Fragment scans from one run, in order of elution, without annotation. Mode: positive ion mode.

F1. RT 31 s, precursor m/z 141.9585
56.930	6
77.999	7
82.040	8
86.108	5
95.069	10
98.020	9
98.963	5
112.022	35
113.030	100
113.101	3
113.960	7
114.026	8
114.911	5
115.049	8
123.057	6
126.040	16
135.098	5
140.075	5

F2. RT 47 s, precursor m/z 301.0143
107.060	14
108.068	28
109.071	2
120.079	3
129.101	3
158.073	2
159.079	4
159.112	3
168.056	3
169.062	12
170.069	5
180.032	2
184.072	5
185.081	60
185.163	5
186.088	100
187.091	13
194.076	3
204.031	21
205.034	2
206.029	7
219.042	10
220.048	2
221.058	63
222.060	10
223.056	17
235.113	2
299.162	3

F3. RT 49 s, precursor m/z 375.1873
102.056	34
104.051	28
129.069	24
130.049	38
136.036	35
139.048	33
147.077	38
152.099	24
153.073	24
157.061	23
166.084	25
171.079	32
181.060	74
189.095	29
197.127	26
198.087	54
198.107	32
199.070	35
216.089	27
219.127	25
221.058	23
235.104	25
239.138	24
243.126	25
263.112	24
277.111	30
311.165	29
375.189	100

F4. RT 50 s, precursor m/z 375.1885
95.061	33
102.056	39
110.070	55
116.070	33
129.102	27
132.102	57
133.063	26
139.050	35
147.077	44
154.028	27
166.088	32
181.055	37
185.058	28
187.074	33
194.083	28
198.087	25
199.179	48
201.123	26
216.101	37
216.120	47
226.085	31
243.127	38
258.079	28
261.132	38
339.206	29
355.199	29
373.193	30
375.192	100

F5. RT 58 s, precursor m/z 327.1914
95.058	44
112.021	82
114.064	83
116.073	50
120.052	46
120.081	100
129.103	79
142.114	47
159.107	45
165.106	63
166.086	81
173.058	58
180.078	53
184.094	56
185.086	48
186.122	59
189.118	44
209.103	67
217.116	50
226.110	45
228.082	52
244.099	57
248.144	47
269.126	50
280.114	50
286.128	47
309.107	56
325.167	76

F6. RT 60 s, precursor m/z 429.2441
120.072	22
127.049	27
132.103	21
136.082	22
138.085	23
146.062	23
165.050	23
183.111	24
187.105	21
188.068	79
197.092	62
200.104	22
200.130	27
211.109	26
221.061	22
225.090	24
243.044	24
250.083	26
256.060	22
257.126	21
281.128	28
316.159	35
317.169	23
338.168	23
356.175	24
370.188	30
411.206	22
429.249	100

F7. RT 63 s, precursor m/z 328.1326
101.057	16
110.069	13
116.071	36
120.080	16
126.035	10
129.104	15
136.079	17
142.033	10
142.121	11
152.069	10
154.088	12
159.113	17
167.078	10
170.029	10
171.106	10
172.078	11
180.101	14
187.141	17
201.080	10
215.141	13
227.138	11
228.049	10
228.081	18
235.115	10
237.128	10
252.094	10
283.170	10
328.131	100

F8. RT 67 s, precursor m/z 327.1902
95.086	42
109.048	30
110.070	41
113.075	38
116.072	97
117.071	69
125.076	71
128.108	51
129.098	33
136.075	43
142.122	36
147.058	32
169.055	40
172.043	68
181.133	33
194.247	32
195.095	45
210.106	38
211.112	34
215.114	30
221.105	35
225.124	32
228.079	100
244.130	31
254.049	32
266.115	44
283.161	39
325.178	33

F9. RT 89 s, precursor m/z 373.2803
110.071	26
123.056	18
129.102	100
143.121	28
147.109	19
148.060	21
150.091	25
152.075	24
187.107	22
195.146	20
197.166	25
198.899	17
199.179	38
199.213	18
200.145	25
214.189	21
224.171	26
224.208	17
227.098	18
261.146	47
271.128	18
311.157	28
327.204	25
336.103	26
343.146	18
353.189	18
371.190	60
373.279	19

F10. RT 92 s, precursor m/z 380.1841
110.073	13
116.071	22
120.079	100
128.104	15
129.098	22
133.056	10
136.075	40
142.080	15
144.058	14
151.077	11
156.122	10
160.843	12
166.087	16
170.119	11
173.090	26
189.088	14
192.036	11
219.149	12
235.148	14
243.134	20
283.128	14
303.962	11
311.094	12
331.211	16
337.016	12
338.098	14
364.155	12
378.117	40

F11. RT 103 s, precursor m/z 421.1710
102.061	13
120.084	23
129.065	19
130.048	16
136.077	33
150.091	14
159.114	19
161.116	13
168.086	14
180.062	15
192.079	16
193.089	13
196.060	13
206.052	14
213.055	14
231.083	15
231.110	21
240.135	17
273.106	17
277.075	16
277.123	17
299.054	14
304.188	16
319.058	15
347.129	15
379.084	14
393.230	17
421.168	100

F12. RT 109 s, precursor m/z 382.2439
99.047	15
110.071	100
110.093	14
132.042	14
136.072	27
138.066	26
147.083	14
155.070	36
156.080	14
164.086	13
166.086	16
168.099	20
171.079	22
176.102	18
178.135	45
182.112	20
187.119	14
197.201	15
200.069	16
217.019	13
218.127	16
223.153	52
237.117	18
259.113	13
276.139	14
281.066	14
296.166	13
325.136	18

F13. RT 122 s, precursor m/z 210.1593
80.929	4
89.040	5
95.059	10
108.044	5
109.076	4
112.087	8
116.048	30
117.984	4
129.101	6
133.048	4
134.060	21
135.063	7
135.091	5
144.044	43
145.047	14
147.089	5
148.037	22
149.060	4
150.057	4
150.103	4
152.068	4
152.136	4
162.054	100
163.056	17
163.127	7
164.066	4
166.109	4
192.150	4

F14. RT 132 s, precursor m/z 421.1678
98.098	12
110.074	11
129.066	12
135.072	8
136.074	23
143.076	8
144.078	12
158.020	8
183.066	16
195.057	10
202.089	10
203.075	9
207.113	8
209.124	8
220.099	8
223.107	9
231.100	11
244.121	9
267.111	8
278.118	15
292.926	8
310.148	8
335.162	10
347.130	15
361.143	12
387.184	9
403.156	21
421.168	100

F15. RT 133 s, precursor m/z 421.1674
102.051	8
120.084	17
129.104	9
148.070	11
164.103	9
169.079	12
179.110	8
188.070	10
193.099	12
210.110	8
224.126	8
225.123	11
232.065	8
240.088	8
240.123	8
249.112	8
263.133	8
269.191	8
276.144	9
282.020	9
333.174	9
338.182	8
347.132	9
355.203	9
358.155	9
361.145	12
403.154	10
421.166	100

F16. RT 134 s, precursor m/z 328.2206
96.065	9
116.070	100
120.080	10
124.098	12
129.104	15
136.078	11
142.125	11
151.084	19
164.086	10
172.127	10
185.162	75
186.162	13
187.145	27
191.054	9
191.070	13
195.088	10
209.077	9
212.136	10
213.155	13
215.137	12
215.767	10
224.196	9
228.138	10
280.162	16
281.190	28
282.184	15
311.110	11
326.164	16

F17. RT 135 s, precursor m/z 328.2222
57.892	10
78.888	10
110.068	20
111.021	13
116.071	69
129.102	11
136.045	12
152.109	23
155.053	15
173.127	15
177.099	13
185.165	100
186.166	12
187.140	30
190.103	11
191.132	13
195.056	13
196.104	10
207.120	20
213.159	12
215.136	13
225.129	13
238.102	10
245.084	10
253.125	10
270.154	13
280.168	14
281.183	18

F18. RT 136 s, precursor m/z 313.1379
110.071	38
116.071	23
118.062	23
124.072	32
135.050	21
136.070	21
150.089	23
152.070	30
156.078	20
162.089	72
164.102	30
173.130	21
180.105	54
190.083	21
192.100	83
196.096	26
208.096	100
209.097	29
218.082	47
223.102	22
224.122	20
232.094	26
235.109	21
236.092	29
250.109	46
260.090	30
261.092	20
278.098	40

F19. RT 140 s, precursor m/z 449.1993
120.079	17
129.104	18
130.108	10
150.082	10
151.047	11
164.043	10
164.093	15
173.130	14
176.079	12
186.111	14
187.083	14
197.042	11
213.075	12
216.095	11
221.131	12
228.114	13
237.119	11
244.071	13
246.127	13
277.168	11
281.148	13
305.166	11
309.186	12
327.103	11
343.223	11
375.158	10
442.200	10
449.199	100

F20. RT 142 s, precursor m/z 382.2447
110.072	100
116.071	20
120.084	17
129.105	18
144.098	14
167.079	15
169.061	16
178.129	33
183.036	14
186.111	16
189.058	13
201.127	13
206.095	16
207.083	15
208.002	14
209.099	14
211.107	14
212.044	14
222.029	13
223.152	71
224.158	14
225.076	20
235.103	15
237.124	16
240.942	14
249.119	14
252.790	13
320.173	18

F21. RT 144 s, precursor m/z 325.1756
95.062	11
101.063	15
107.062	20
110.070	13
116.071	21
120.080	15
129.101	30
159.092	12
163.079	10
177.131	10
179.120	10
182.121	11
185.164	15
189.102	33
190.101	10
191.127	12
196.064	13
205.075	12
207.113	100
208.113	25
215.068	11
221.038	12
225.118	11
229.154	15
261.112	14
263.107	11
305.172	11
325.178	87

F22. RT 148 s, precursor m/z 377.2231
120.078	17
129.104	25
136.077	33
137.078	15
139.045	15
150.054	16
159.094	15
164.108	42
166.123	48
182.064	18
182.116	25
186.123	17
192.092	16
200.128	100
201.128	20
202.088	15
210.116	18
216.113	20
218.141	18
235.096	15
240.137	15
245.108	15
255.170	15
261.144	16
284.168	19
323.199	37
375.174	21
377.225	25

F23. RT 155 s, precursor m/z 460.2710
115.015	26
116.072	45
122.071	48
123.079	25
129.098	41
137.053	27
150.091	24
159.114	100
171.109	25
183.128	26
186.112	59
187.106	66
187.141	35
188.073	26
193.133	27
197.098	26
197.130	38
200.127	37
215.137	32
218.136	56
229.155	29
262.101	26
263.171	53
283.140	25
291.167	30
334.128	26
342.151	26
445.176	27

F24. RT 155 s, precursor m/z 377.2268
109.051	14
114.096	14
120.082	17
125.036	14
135.082	15
136.076	16
139.038	19
140.104	13
144.065	18
146.060	14
148.060	13
164.105	38
166.120	52
182.118	26
186.115	18
200.075	13
200.126	100
201.127	29
237.095	14
238.123	15
244.093	14
255.173	18
258.124	14
274.114	14
277.183	13
295.204	19
323.197	60
332.157	16

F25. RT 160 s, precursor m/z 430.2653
101.069	21
110.069	31
116.068	26
120.082	17
124.074	20
140.066	17
143.117	100
155.074	23
157.097	19
159.093	27
165.057	19
166.050	17
171.111	47
173.088	20
185.163	31
188.116	17
203.071	18
203.138	19
214.104	19
215.139	22
217.124	19
228.136	39
231.172	18
235.130	19
238.083	17
243.132	38
286.138	17
428.147	20

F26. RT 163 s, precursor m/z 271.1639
94.063	25
95.062	12
102.089	13
108.080	16
110.071	18
111.055	12
121.085	16
126.045	12
126.089	15
136.076	40
141.069	13
150.091	16
152.140	19
154.086	15
159.116	17
162.092	13
164.994	15
170.061	14
171.110	22
175.117	13
176.079	12
185.089	15
201.064	12
228.041	12
230.050	12
242.170	16
253.096	13
271.166	100

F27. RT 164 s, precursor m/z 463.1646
120.080	16
122.071	55
123.077	42
129.104	16
139.095	21
143.119	12
147.116	12
150.062	12
164.107	16
171.115	13
173.127	16
185.095	13
186.109	25
187.110	18
187.142	15
191.128	12
200.126	15
207.050	16
218.137	15
219.128	13
253.008	12
263.176	27
305.138	18
356.118	11
363.145	11
447.186	14
461.132	13
463.165	100

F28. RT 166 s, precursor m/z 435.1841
111.052	8
136.078	6
156.102	6
159.085	6
159.110	7
167.074	6
175.128	6
177.103	7
195.072	7
214.120	6
221.126	12
223.068	10
226.118	8
228.079	6
235.138	6
236.097	6
238.118	6
253.152	6
257.141	7
264.134	6
265.104	7
285.153	6
293.133	6
305.167	7
361.149	32
362.151	8
433.199	9
435.183	100

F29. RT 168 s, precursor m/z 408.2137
110.073	10
120.081	100
121.081	22
123.059	10
129.101	21
130.049	14
136.075	11
139.040	11
141.105	10
148.059	23
155.120	12
165.055	11
182.085	10
186.080	11
190.079	10
196.118	10
197.164	11
200.139	12
212.124	12
213.055	9
213.092	10
233.163	37
260.135	10
261.146	10
272.122	9
292.103	12
295.124	23
373.189	9

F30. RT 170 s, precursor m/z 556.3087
102.056	18
129.097	17
133.060	17
155.074	27
158.103	18
171.111	19
173.070	17
175.120	27
183.079	16
183.118	28
200.138	100
213.086	18
214.060	18
217.116	24
225.095	22
225.137	18
228.136	60
230.112	77
231.111	43
232.121	25
245.116	19
278.107	17
299.174	28
329.187	17
332.135	16
342.164	18
414.167	16
433.120	20

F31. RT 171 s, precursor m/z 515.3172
110.070	13
129.066	15
129.102	16
136.075	15
155.084	16
171.114	17
171.150	31
183.110	13
187.068	13
197.128	13
199.148	30
200.137	25
215.129	15
217.115	33
228.135	100
229.135	19
247.025	13
247.103	18
256.163	18
282.176	16
287.095	15
294.119	14
299.212	32
305.154	13
327.203	34
367.240	14
380.242	14
496.170	15

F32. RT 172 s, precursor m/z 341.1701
129.102	43
130.087	17
137.019	27
149.072	23
152.064	19
156.072	23
158.090	25
159.093	16
161.063	19
170.077	17
170.096	30
175.097	17
178.107	17
179.076	20
180.098	16
193.053	16
199.182	25
205.097	36
224.129	16
226.125	22
241.116	26
253.138	21
265.052	17
279.063	16
283.063	30
293.189	17
324.159	16
341.168	100

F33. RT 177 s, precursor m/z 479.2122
95.049	11
99.063	10
110.070	16
120.080	21
129.102	15
130.106	12
132.104	10
136.075	22
147.043	12
151.096	10
155.115	10
165.055	13
166.086	10
173.133	14
187.144	12
192.063	12
195.073	11
200.134	10
215.138	12
218.080	11
235.105	10
246.118	11
252.105	11
405.172	17
424.212	11
435.211	10
461.201	12
479.210	100

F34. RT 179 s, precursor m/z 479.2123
102.054	13
116.069	9
120.082	10
129.068	9
129.103	17
136.076	23
141.101	10
146.061	21
150.108	8
157.137	9
159.113	9
174.057	10
182.081	10
183.111	11
192.063	11
213.089	8
214.087	8
222.117	8
237.122	9
238.134	8
240.135	10
245.131	10
265.122	9
295.099	8
300.131	9
303.143	12
405.173	23
479.210	100

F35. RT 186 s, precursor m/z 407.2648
101.111	12
120.082	45
129.101	100
130.048	13
136.076	69
137.078	17
146.058	13
148.049	16
154.090	16
159.090	25
164.113	12
166.090	16
191.080	18
197.162	33
205.096	13
214.046	17
224.092	13
224.176	16
228.118	13
233.087	20
233.166	18
250.117	16
250.143	16
260.092	14
273.062	21
289.161	14
321.163	14
405.180	15

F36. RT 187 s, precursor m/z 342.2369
110.070	16
116.070	100
120.078	17
129.100	20
132.063	13
136.072	25
141.065	16
146.059	16
150.091	12
158.058	11
162.052	13
163.034	20
164.042	16
176.068	13
180.101	17
184.116	12
197.096	12
199.180	63
207.992	12
208.040	12
221.126	17
227.170	13
229.155	40
263.136	12
277.036	13
288.149	14
299.164	12
340.207	12

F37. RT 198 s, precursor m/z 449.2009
115.087	20
116.071	22
120.079	47
129.102	51
130.069	23
136.075	37
143.119	23
148.061	20
148.079	21
150.060	25
166.086	33
171.116	25
172.075	34
177.099	22
183.113	25
187.107	23
193.093	20
201.122	24
207.117	20
213.071	31
215.141	33
220.138	21
249.157	20
257.094	20
270.154	21
432.174	22
447.194	24
449.198	100

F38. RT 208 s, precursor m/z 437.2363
110.071	39
120.081	43
129.102	19
133.063	19
136.075	22
144.063	21
166.087	27
169.099	21
180.078	21
186.092	18
187.102	26
198.122	20
199.101	20
206.099	22
207.110	24
219.114	19
221.130	52
226.116	25
240.133	29
241.130	27
247.107	19
249.114	21
265.136	20
287.090	20
298.160	20
305.089	21
348.135	19
437.235	100

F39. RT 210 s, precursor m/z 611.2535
129.103	9
136.076	8
155.079	10
166.089	7
171.112	8
173.089	7
184.103	7
201.123	10
213.077	7
215.136	7
228.129	8
229.150	7
254.148	7
263.119	7
265.115	6
271.113	6
277.153	6
309.169	7
326.194	7
349.107	7
367.193	6
370.183	7
417.176	16
435.187	9
523.082	6
551.243	7
593.236	11
611.252	100

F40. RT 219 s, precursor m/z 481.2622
110.074	20
119.048	12
120.080	22
129.101	26
136.072	17
141.060	12
150.095	12
156.015	14
157.137	13
159.092	12
171.148	15
185.129	20
201.125	13
203.129	17
215.120	14
229.150	12
231.112	17
243.141	12
249.115	11
258.134	12
265.110	15
270.171	12
281.098	12
305.052	13
332.170	11
464.179	11
479.234	18
481.262	100

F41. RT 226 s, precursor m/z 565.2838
110.071	2
116.070	2
120.079	3
129.102	2
136.075	2
138.050	1
150.060	1
159.094	2
163.041	1
165.069	1
166.101	1
173.074	1
177.054	1
180.102	2
182.082	3
200.137	2
208.100	1
213.061	1
217.137	2
235.151	2
261.131	1
285.135	2
316.188	1
318.146	1
364.116	1
440.192	1
563.256	2
565.284	100

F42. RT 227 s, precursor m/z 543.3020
116.073	31
120.082	30
129.100	58
136.075	34
157.135	47
158.092	29
180.100	30
185.127	35
185.165	51
186.091	40
199.175	27
211.114	27
213.159	69
215.139	100
217.116	53
226.155	57
229.154	66
230.078	38
230.151	49
243.135	30
245.114	28
251.133	29
299.163	31
316.182	40
344.188	31
362.132	28
401.170	27
541.262	52

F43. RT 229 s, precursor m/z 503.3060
110.071	38
116.071	19
120.061	19
120.082	52
129.101	50
132.104	21
136.075	100
137.078	19
143.120	19
147.044	23
147.066	19
153.106	22
180.096	25
187.103	26
197.131	21
201.123	21
203.076	19
205.097	19
211.086	19
229.156	27
243.133	44
245.121	21
251.094	34
277.080	20
307.064	19
314.127	19
323.101	21
501.210	22

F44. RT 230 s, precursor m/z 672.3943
129.064	26
164.072	26
189.118	21
196.143	44
197.131	43
199.179	21
214.155	100
215.140	37
224.137	34
225.124	29
227.175	27
242.151	40
243.134	57
308.164	22
310.205	28
311.171	26
314.168	63
337.222	39
338.205	34
347.149	50
355.232	48
431.246	25
459.250	42
466.253	25
654.387	24
669.292	85
670.301	64
672.387	39

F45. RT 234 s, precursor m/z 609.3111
129.103	2
136.077	1
148.059	1
164.074	1
164.110	1
173.128	1
201.125	1
204.026	1
215.134	1
217.130	1
219.148	1
228.137	1
229.119	1
244.090	1
248.137	1
249.128	1
251.130	1
261.143	1
299.189	1
361.195	1
369.172	1
379.131	1
450.147	1
530.956	1
565.178	1
589.321	1
607.271	1
609.311	100

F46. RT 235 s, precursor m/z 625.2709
120.080	12
156.075	8
177.101	10
180.102	7
182.077	13
228.139	8
231.121	10
233.154	10
261.093	11
263.162	16
292.930	9
307.150	11
323.153	8
325.161	21
326.162	9
329.960	8
369.177	9
413.978	8
417.173	9
475.991	10
477.991	12
478.992	7
493.217	8
540.010	23
558.011	10
622.030	100
623.035	39
625.270	52

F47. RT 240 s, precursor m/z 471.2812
116.073	40
120.080	24
121.082	16
129.102	52
132.103	18
136.074	23
137.078	17
139.042	17
143.118	17
165.050	16
166.087	19
180.098	24
187.109	20
200.135	24
201.123	21
215.137	55
228.105	18
229.156	59
242.154	20
243.134	100
244.142	19
269.095	18
290.120	16
333.140	17
352.155	16
451.236	16
453.129	17
469.219	17

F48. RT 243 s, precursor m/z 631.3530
99.044	50
111.043	30
116.072	58
133.085	100
136.079	38
141.053	37
143.117	31
155.068	91
164.075	31
171.114	34
173.088	39
177.110	59
185.093	31
185.161	32
197.124	37
229.151	44
288.084	39
297.140	31
300.179	32
302.158	43
329.173	35
330.170	31
331.197	45
375.199	31
442.271	35
501.191	30
629.247	36
629.322	30

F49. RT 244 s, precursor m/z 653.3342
120.077	8
129.065	6
129.102	14
155.069	6
157.099	6
166.082	8
185.160	6
186.091	7
187.071	7
204.065	6
216.098	7
219.153	6
227.104	9
229.157	8
244.132	6
279.122	7
305.119	7
305.187	6
319.106	6
374.142	7
396.151	6
475.657	6
487.219	6
493.149	7
509.274	6
539.279	8
546.293	6
653.332	100

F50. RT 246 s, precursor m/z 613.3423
110.071	6
120.080	13
129.099	6
136.074	10
148.057	6
155.072	9
180.103	10
183.117	6
186.986	7
187.142	6
196.099	8
199.179	7
201.123	14
215.139	17
224.088	6
229.150	8
240.127	6
245.077	7
245.181	7
249.121	6
294.094	5
330.157	7
341.098	6
387.176	6
429.140	6
611.264	6
611.304	7
613.341	100

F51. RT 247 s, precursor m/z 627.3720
120.082	5
143.117	20
171.112	46
172.116	13
185.161	6
188.070	4
199.180	6
201.102	5
225.158	19
226.117	5
226.159	6
227.175	5
240.137	5
242.184	8
245.113	95
246.117	15
247.110	8
263.136	6
270.181	100
271.183	16
300.137	6
313.188	5
315.240	4
355.273	6
358.193	8
367.240	4
383.263	12
625.264	5

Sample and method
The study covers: Homo sapiens, Rattus norvegicus
Acquired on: maXis
Preparation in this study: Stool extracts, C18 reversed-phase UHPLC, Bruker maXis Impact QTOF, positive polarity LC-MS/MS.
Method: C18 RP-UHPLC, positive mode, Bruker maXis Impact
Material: stool
Dataset: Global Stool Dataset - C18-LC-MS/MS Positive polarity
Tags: Stool
MassIVE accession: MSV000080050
